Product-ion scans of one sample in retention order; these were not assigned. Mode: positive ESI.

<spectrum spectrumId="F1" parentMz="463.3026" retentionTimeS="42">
<peak_mz>85.0307 144.1031 173.0825 232.1559 233.1551</peak_mz>
<intensity>101 43 250 1000 109</intensity>
</spectrum>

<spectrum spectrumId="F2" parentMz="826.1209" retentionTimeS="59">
<peak_mz>188.0712 189.0760 203.0523 205.0983 206.1025 621.9339 622.0300 623.0311 624.0364 644.0104</peak_mz>
<intensity>275 29 52 159 26 23 1000 183 31 39</intensity>
</spectrum>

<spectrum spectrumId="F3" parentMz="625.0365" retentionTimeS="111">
<peak_mz>475.9939 477.9898 540.0059 558.0175 622.0290 623.0317</peak_mz>
<intensity>22 41 103 38 1000 182</intensity>
</spectrum>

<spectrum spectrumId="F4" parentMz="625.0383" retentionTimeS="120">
<peak_mz>393.9720 475.9948 477.9890 540.0064 558.0178 622.0291 623.0321</peak_mz>
<intensity>22 26 37 107 38 1000 183</intensity>
</spectrum>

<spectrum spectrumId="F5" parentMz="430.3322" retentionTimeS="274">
<peak_mz>428.3161 430.3316</peak_mz>
<intensity>29 1000</intensity>
</spectrum>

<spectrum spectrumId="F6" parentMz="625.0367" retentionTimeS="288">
<peak_mz>393.9706 475.9942 477.9893 540.0059 558.0173 622.0287 623.0317</peak_mz>
<intensity>21 22 39 105 36 1000 180</intensity>
</spectrum>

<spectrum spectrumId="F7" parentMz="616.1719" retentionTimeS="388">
<peak_mz>283.0198 337.2782 413.9763 455.9877 477.9867 540.0051 557.1618 558.0254 558.1638 616.1766</peak_mz>
<intensity>272 444 167 189 357 598 312 211 181 1000</intensity>
</spectrum>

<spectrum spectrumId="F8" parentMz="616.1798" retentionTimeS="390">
<peak_mz>269.9367 353.9564 361.2761 413.9755 475.9905 477.9835 540.0060 557.1634 558.0217 616.1741</peak_mz>
<intensity>130 133 169 186 209 304 792 374 491 1000</intensity>
</spectrum>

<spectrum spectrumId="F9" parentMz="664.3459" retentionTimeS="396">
<peak_mz>361.2728 622.0302 623.0309</peak_mz>
<intensity>115 1000 104</intensity>
</spectrum>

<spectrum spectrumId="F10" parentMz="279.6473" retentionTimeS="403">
<peak_mz>86.0966 104.1080 124.9992 154.9426 180.9584 181.0264 184.0733 198.9680 216.9789 240.0998</peak_mz>
<intensity>229 179 655 172 142 149 1000 189 185 266</intensity>
</spectrum>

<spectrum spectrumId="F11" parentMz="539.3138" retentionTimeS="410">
<peak_mz>86.0965 104.1065 124.9976 146.9801 184.0727 337.2748 473.1984 483.2487 484.2510 502.3305</peak_mz>
<intensity>55 471 72 335 954 236 51 1000 193 47</intensity>
</spectrum>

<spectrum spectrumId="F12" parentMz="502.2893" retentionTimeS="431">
<peak_mz>86.0967 104.1069 146.9828 184.0738 212.0555 443.2535 444.2558 445.2685 446.2743 462.3361</peak_mz>
<intensity>48 305 71 34 30 1000 270 617 102 36</intensity>
</spectrum>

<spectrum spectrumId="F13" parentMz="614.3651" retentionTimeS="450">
<peak_mz>122.0593 140.0712 158.0815 176.0924 220.0348 294.0751 341.3042 342.3097 542.3210 560.3356</peak_mz>
<intensity>179 212 390 302 138 119 1000 268 111 242</intensity>
</spectrum>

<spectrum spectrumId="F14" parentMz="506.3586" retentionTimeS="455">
<peak_mz>120.9667 195.0028 341.3061 342.3094 381.2974 443.2532 461.2639 462.2685 463.2757 504.3075</peak_mz>
<intensity>59 106 314 80 63 119 1000 241 35 93</intensity>
</spectrum>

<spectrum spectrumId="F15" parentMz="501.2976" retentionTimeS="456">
<peak_mz>120.9654 145.9994 195.0020 341.3039 342.3102 381.2987 443.2530 461.2639 462.2689 477.2284</peak_mz>
<intensity>44 34 136 406 42 60 91 1000 103 94</intensity>
</spectrum>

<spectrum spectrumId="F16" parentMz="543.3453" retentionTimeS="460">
<peak_mz>104.1077 133.0867 146.9792 184.0731 291.2346 341.3068 342.3120 487.2822 488.2845 506.3618</peak_mz>
<intensity>223 55 224 97 56 200 46 1000 160 66</intensity>
</spectrum>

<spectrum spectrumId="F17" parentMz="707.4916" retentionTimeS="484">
<peak_mz>707.4943</peak_mz>
<intensity>1000</intensity>
</spectrum>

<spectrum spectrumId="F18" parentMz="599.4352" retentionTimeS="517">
<peak_mz>319.1957 320.2004 337.2057 338.2103 339.2108 355.2163 379.2802</peak_mz>
<intensity>183 35 1000 163 30 98 33</intensity>
</spectrum>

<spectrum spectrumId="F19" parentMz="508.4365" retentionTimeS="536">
<peak_mz>85.0287 97.0992 109.1003 144.1010 508.4354</peak_mz>
<intensity>304 27 32 99 1000</intensity>
</spectrum>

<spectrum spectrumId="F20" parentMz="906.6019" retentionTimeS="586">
<peak_mz>184.0744 220.0333 305.9793 603.5345 604.5376 605.5406 822.5667 870.5811 904.4778 906.6054</peak_mz>
<intensity>39 48 115 1000 500 100 66 47 48 49</intensity>
</spectrum>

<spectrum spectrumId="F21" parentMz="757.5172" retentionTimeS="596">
<peak_mz>184.0730 185.0770 740.5558 757.5182</peak_mz>
<intensity>1000 42 33 131</intensity>
</spectrum>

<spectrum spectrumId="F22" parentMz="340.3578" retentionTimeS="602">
<peak_mz>88.0771 125.0017 184.0718 338.3418 340.3576</peak_mz>
<intensity>131 31 73 119 1000</intensity>
</spectrum>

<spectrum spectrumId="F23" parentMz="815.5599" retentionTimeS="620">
<peak_mz>175.1386 184.0737 185.0746 203.1800 387.2863 447.2993 673.5182 674.5216 737.4910 815.5599</peak_mz>
<intensity>22 363 41 26 39 25 158 68 23 1000</intensity>
</spectrum>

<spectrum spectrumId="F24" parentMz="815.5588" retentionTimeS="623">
<peak_mz>133.0980 184.0739 185.0762 387.2920 673.5185 674.5255 675.5245 812.6328 815.5603</peak_mz>
<intensity>46 750 100 120 570 232 108 55 1000</intensity>
</spectrum>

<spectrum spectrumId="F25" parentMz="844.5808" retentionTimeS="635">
<peak_mz>184.0742 190.9028 389.2470 447.2875 737.5168 844.5809</peak_mz>
<intensity>58 45 37 62 37 1000</intensity>
</spectrum>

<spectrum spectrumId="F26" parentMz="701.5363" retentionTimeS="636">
<peak_mz>184.0733 185.0753 263.2383 279.2681 337.2726 338.2784 362.2795 364.2613 559.5071 560.5102</peak_mz>
<intensity>1000 60 39 49 564 221 60 93 54 40</intensity>
</spectrum>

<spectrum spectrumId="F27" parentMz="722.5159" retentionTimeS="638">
<peak_mz>123.1189 133.1002 335.2576 337.2745 338.2767 363.2853 387.2848 390.2767 581.4906 679.4774</peak_mz>
<intensity>123 91 315 1000 157 194 89 109 103 99</intensity>
</spectrum>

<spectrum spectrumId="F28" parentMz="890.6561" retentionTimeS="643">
<peak_mz>252.2670 264.2681 265.2745 282.2803 305.9777 530.5326 548.5396 549.5436 550.5488 872.6482</peak_mz>
<intensity>91 1000 136 213 83 154 811 349 96 162</intensity>
</spectrum>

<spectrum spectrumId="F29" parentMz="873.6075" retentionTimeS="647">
<peak_mz>157.1041 190.8992 296.0490 447.2914 505.3372 563.3691 621.4326 622.4158 853.5894 873.6017</peak_mz>
<intensity>34 78 41 38 53 38 40 34 46 1000</intensity>
</spectrum>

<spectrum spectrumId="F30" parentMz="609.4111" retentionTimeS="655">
<peak_mz>236.2403 264.2686 339.2935 342.2158 575.5009 607.4955 609.4107</peak_mz>
<intensity>96 134 54 53 85 117 1000</intensity>
</spectrum>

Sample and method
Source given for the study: food metagenome
Acquired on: maXis
Preparation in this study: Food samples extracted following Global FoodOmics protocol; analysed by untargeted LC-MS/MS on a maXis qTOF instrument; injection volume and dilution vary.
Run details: method: dilution 5x; material: meat from femur bones beef
Study: GFOP - subsets - Qemistree
